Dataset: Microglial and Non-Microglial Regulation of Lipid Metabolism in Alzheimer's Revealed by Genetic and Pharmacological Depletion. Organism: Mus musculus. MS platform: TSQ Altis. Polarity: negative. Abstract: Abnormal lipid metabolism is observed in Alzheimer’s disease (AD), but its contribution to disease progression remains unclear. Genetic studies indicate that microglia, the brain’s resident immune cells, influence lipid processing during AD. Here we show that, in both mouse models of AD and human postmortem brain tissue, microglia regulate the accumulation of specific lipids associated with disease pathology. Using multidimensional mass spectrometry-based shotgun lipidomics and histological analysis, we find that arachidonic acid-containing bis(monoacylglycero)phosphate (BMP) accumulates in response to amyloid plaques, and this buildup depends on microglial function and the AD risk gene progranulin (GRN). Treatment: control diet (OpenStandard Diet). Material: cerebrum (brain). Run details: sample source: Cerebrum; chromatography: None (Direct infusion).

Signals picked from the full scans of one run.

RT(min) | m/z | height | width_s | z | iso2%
0.03 | 837.0 | 1.1e5 | 10 | - | -
0.03 | 971.2 | 5.1e4 | 12 | - | -
0.07 | 710.6 | 1.2e5 | 10 | - | -
0.07 | 891.4 | 8.0e4 | 6 | - | -
0.07 | 974.4 | 6.0e4 | 19 | - | -
0.08 | 647.7 | 7.3e4 | 6 | - | -
0.08 | 977.6 | 6.8e4 | 7 | - | -
0.08 | 887.4 | 6.5e4 | 9 | - | -
0.08 | 777.2 | 6.1e4 | 7 | - | -
0.08 | 696.2 | 5.3e4 | 3 | - | -
0.08 | 942.8 | 4.0e4 | 6 | - | -
0.09 | 805.3 | 1.0e5 | 10 | - | -
0.09 | 890.4 | 7.4e4 | 10 | - | -
0.09 | 800.8 | 7.1e4 | 11 | - | -
0.09 | 951.0 | 7.0e4 | 5 | 1 | -
0.09 | 999.4 | 5.7e4 | 6 | - | -
0.09 | 995.8 | 5.6e4 | 13 | - | -
0.11 | 604.9 | 8.3e4 | 8 | - | -
0.11 | 699.1 | 7.8e4 | 19 | - | -
0.11 | 766.1 | 7.4e4 | 10 | - | -
0.11 | 707.5 | 7.1e4 | 6 | - | -
0.11 | 816.9 | 6.3e4 | 5 | - | -
0.11 | 831.4 | 6.2e4 | 14 | - | -
0.11 | 707.0 | 6.2e4 | 6 | - | -
0.11 | 972.1 | 6.0e4 | 35 | - | -
0.11 | 894.7 | 5.8e4 | 8 | - | -
0.11 | 958.5 | 4.8e4 | 7 | - | -
0.12 | 775.7 | 7.8e4 | 5 | - | -
0.12 | 652.6 | 6.6e4 | 21 | - | -
0.12 | 671.4 | 6.4e4 | 6 | - | -
0.12 | 933.7 | 6.3e4 | 21 | - | -
0.12 | 872.7 | 5.7e4 | 14 | - | -
0.12 | 990.6 | 5.1e4 | 10 | - | -
0.12 | 981.0 | 5.0e4 | 10 | - | -
0.12 | 993.7 | 3.3e4 | 10 | - | -
0.13 | 793.2 | 8.3e4 | 6 | - | -
0.13 | 723.0 | 7.4e4 | 6 | - | -
0.13 | 897.2 | 7.2e4 | 20 | - | -
0.13 | 637.5 | 6.9e4 | 9 | - | -
0.13 | 986.8 | 6.8e4 | 10 | - | -
0.13 | 980.5 | 6.0e4 | 13 | - | -
0.13 | 923.7 | 5.9e4 | 13 | - | -
0.13 | 698.4 | 5.7e4 | 10 | - | -
0.13 | 847.3 | 5.6e4 | 6 | - | -
0.13 | 917.0 | 5.3e4 | 6 | - | -
0.13 | 949.8 | 4.6e4 | 7 | - | -
0.13 | 826.9 | 4.4e4 | 5 | - | -
0.15 | 612.7 | 9.5e4 | 8 | - | -
0.15 | 909.6 | 8.7e4 | 11 | - | -
0.15 | 887.0 | 7.0e4 | 2 | - | -
0.15 | 931.0 | 7.0e4 | 10 | - | -
0.15 | 735.8 | 6.8e4 | 11 | - | -
0.15 | 967.5 | 6.7e4 | 8 | - | -
0.15 | 808.2 | 6.3e4 | 5 | - | -
0.15 | 755.3 | 6.2e4 | 7 | - | -
0.15 | 930.0 | 6.2e4 | 10 | - | -
0.15 | 949.4 | 5.7e4 | 18 | - | -
0.15 | 926.4 | 5.7e4 | 10 | - | -
0.15 | 649.2 | 5.7e4 | 14 | - | -
0.15 | 624.4 | 5.2e4 | 8 | - | -
0.15 | 811.9 | 5.2e4 | 7 | - | -
0.16 | 729.2 | 9.8e4 | 10 | - | -
0.16 | 919.2 | 9.0e4 | 6 | - | -
0.16 | 770.1 | 7.6e4 | 8 | - | -
0.16 | 881.5 | 7.5e4 | 8 | - | -
0.16 | 695.5 | 7.2e4 | 19 | - | -
0.16 | 712.0 | 6.9e4 | 8 | - | -
0.16 | 715.5 | 6.8e4 | 9 | - | -
0.16 | 758.0 | 6.6e4 | 31 | - | -
0.16 | 646.2 | 6.4e4 | 3 | - | -
0.16 | 691.3 | 6.1e4 | 4 | - | -
0.16 | 829.6 | 6.0e4 | 31 | - | -
0.16 | 740.6 | 6.0e4 | 4 | - | -
0.16 | 935.3 | 5.9e4 | 13 | - | -
0.16 | 719.2 | 5.9e4 | 6 | - | -
0.16 | 979.3 | 5.7e4 | 6 | - | -
0.16 | 913.4 | 5.6e4 | 7 | - | -
0.16 | 940.4 | 5.5e4 | 24 | - | -
0.16 | 976.6 | 5.1e4 | 24 | - | -
0.17 | 659.0 | 8.9e4 | 24 | - | -
0.17 | 662.7 | 8.5e4 | 9 | - | -
0.17 | 742.3 | 7.9e4 | 13 | - | -
0.17 | 687.9 | 7.8e4 | 10 | - | -
0.17 | 721.6 | 7.2e4 | 14 | - | -
0.17 | 816.6 | 7.0e4 | 7 | - | -
0.17 | 853.7 | 6.9e4 | 8 | - | -
0.17 | 897.9 | 6.8e4 | 9 | - | -
0.17 | 665.0 | 5.8e4 | 9 | - | -
0.17 | 785.3 | 4.8e4 | 16 | - | -
0.19 | 850.5 | 8.2e4 | 21 | - | -
0.19 | 648.5 | 7.5e4 | 12 | - | -
0.19 | 864.7 | 7.2e4 | 15 | - | -
0.19 | 981.4 | 6.4e4 | 10 | - | -
0.19 | 863.9 | 6.4e4 | 6 | - | -
0.19 | 922.5 | 5.5e4 | 7 | - | -
0.19 | 978.1 | 5.2e4 | 16 | - | -
0.19 | 931.5 | 5.0e4 | 10 | - | -
0.20 | 732.6 | 8.2e4 | 12 | - | -
0.20 | 687.1 | 7.3e4 | 7 | - | -
0.20 | 656.6 | 7.1e4 | 17 | - | -
0.20 | 832.2 | 6.9e4 | 13 | - | -
0.20 | 988.0 | 6.8e4 | 13 | - | -
0.20 | 694.4 | 6.7e4 | 5 | - | -
0.20 | 788.2 | 6.7e4 | 10 | - | -
0.20 | 738.1 | 6.7e4 | 35 | - | -
0.20 | 851.9 | 6.5e4 | 12 | - | -
0.20 | 848.2 | 6.5e4 | 15 | - | -
0.20 | 677.6 | 6.4e4 | 5 | - | -
0.20 | 799.3 | 6.3e4 | 6 | - | -
0.20 | 874.8 | 6.0e4 | 10 | - | -
0.20 | 790.1 | 6.0e4 | 10 | - | -
0.20 | 839.1 | 5.9e4 | 6 | - | -
0.20 | 914.4 | 5.9e4 | 9 | - | -
0.20 | 970.4 | 5.7e4 | 9 | 1 | -
0.20 | 999.0 | 4.1e4 | 8 | - | -
0.20 | 894.9 | 3.7e4 | 8 | - | -
0.21 | 809.7 | 9.3e4 | 15 | - | -
0.21 | 794.9 | 8.8e4 | 6 | - | -
0.21 | 616.1 | 8.0e4 | 10 | - | -
0.21 | 720.6 | 7.1e4 | 14 | - | -
0.21 | 762.0 | 6.4e4 | 5 | - | -
0.21 | 907.5 | 6.2e4 | 5 | - | -
0.21 | 962.8 | 6.1e4 | 18 | - | -
0.21 | 862.1 | 6.1e4 | 6 | - | -
0.21 | 627.5 | 5.8e4 | 10 | - | -
0.21 | 830.9 | 5.8e4 | 7 | - | -
0.21 | 996.5 | 5.6e4 | 22 | - | -
0.21 | 985.9 | 5.5e4 | 8 | - | -
0.21 | 912.0 | 5.5e4 | 13 | - | -
0.21 | 956.3 | 5.4e4 | 10 | - | -
0.21 | 979.5 | 4.8e4 | 13 | - | -
0.21 | 951.8 | 3.9e4 | 21 | - | -
0.23 | 606.9 | 9.0e4 | 34 | - | -
0.23 | 816.2 | 8.0e4 | 12 | - | -
0.23 | 921.5 | 7.7e4 | 6 | - | -
0.23 | 609.3 | 7.3e4 | 5 | - | -
0.23 | 653.4 | 6.8e4 | 4 | - | -
0.23 | 845.8 | 6.3e4 | 9 | - | -
0.23 | 945.5 | 6.1e4 | 10 | - | -
0.23 | 805.1 | 6.0e4 | 20 | - | -
0.23 | 815.4 | 6.0e4 | 10 | - | -
0.23 | 954.9 | 5.8e4 | 11 | - | -
0.23 | 961.9 | 5.8e4 | 8 | - | -
0.23 | 926.7 | 5.7e4 | 4 | - | -
0.23 | 875.4 | 5.7e4 | 10 | - | -
0.23 | 953.8 | 5.3e4 | 7 | - | -
0.23 | 948.9 | 5.1e4 | 10 | - | -
0.23 | 927.3 | 5.0e4 | 12 | - | -
0.23 | 871.3 | 4.1e4 | 5 | - | -
0.24 | 794.1 | 9.9e4 | 9 | - | -
0.24 | 910.2 | 6.4e4 | 6 | - | -
0.24 | 868.8 | 6.4e4 | 14 | - | -
0.24 | 850.0 | 5.8e4 | 15 | - | -
0.24 | 964.2 | 5.4e4 | 17 | - | -
0.24 | 706.5 | 5.4e4 | 9 | - | -
0.24 | 817.8 | 4.9e4 | 26 | - | -
0.24 | 959.1 | 4.9e4 | 12 | - | -
0.24 | 953.1 | 4.7e4 | 6 | - | -
0.24 | 974.0 | 4.6e4 | 7 | - | -
0.24 | 722.1 | 3.9e4 | 7 | - | -
0.24 | 879.9 | 3.7e4 | 8 | - | -
0.25 | 679.3 | 1.0e5 | 29 | - | -
0.25 | 661.8 | 8.2e4 | 14 | - | -
0.25 | 810.5 | 7.5e4 | 25 | - | -
0.25 | 855.5 | 7.0e4 | 13 | - | -
0.25 | 743.3 | 6.7e4 | 11 | - | -
0.25 | 616.8 | 6.6e4 | 18 | - | -
0.25 | 805.9 | 6.4e4 | 4 | - | -
0.25 | 782.4 | 6.1e4 | 8 | - | -
0.25 | 637.8 | 5.8e4 | 7 | - | -
0.27 | 835.6 | 1.7e5 | 7 | - | -
0.27 | 624.8 | 7.9e4 | 22 | - | -
0.27 | 712.1 | 7.8e4 | 15 | - | -
0.27 | 925.5 | 7.5e4 | 6 | - | -
0.27 | 665.9 | 7.4e4 | 30 | - | -
0.27 | 807.1 | 6.5e4 | 6 | - | -
0.27 | 959.8 | 6.4e4 | 7 | - | -
0.27 | 943.9 | 6.3e4 | 18 | - | -
0.27 | 993.4 | 6.0e4 | 9 | - | -
0.27 | 924.6 | 6.0e4 | 10 | - | -
0.27 | 860.2 | 5.9e4 | 14 | - | -
0.27 | 812.1 | 5.6e4 | 5 | - | -
0.27 | 636.2 | 5.4e4 | 6 | - | -
0.27 | 842.9 | 5.1e4 | 8 | - | -
0.27 | 984.5 | 4.9e4 | 22 | - | -
0.27 | 607.3 | 4.7e4 | 6 | - | -
0.27 | 894.0 | 4.4e4 | 14 | - | -
0.28 | 627.2 | 9.5e4 | 5 | - | -
0.28 | 804.3 | 6.4e4 | 41 | - | -
0.28 | 626.1 | 6.1e4 | 5 | - | -
0.28 | 683.3 | 6.0e4 | 24 | - | -
0.28 | 754.9 | 5.9e4 | 11 | - | -
0.28 | 992.2 | 5.8e4 | 9 | - | -
0.28 | 714.6 | 5.8e4 | 6 | - | -
0.28 | 981.8 | 5.5e4 | 7 | - | -
0.28 | 985.1 | 4.8e4 | 10 | - | -
0.28 | 975.3 | 4.7e4 | 15 | - | -
0.29 | 765.4 | 9.0e4 | 12 | - | -
0.29 | 677.6 | 7.8e4 | 7 | - | -
0.29 | 830.0 | 6.0e4 | 6 | - | -
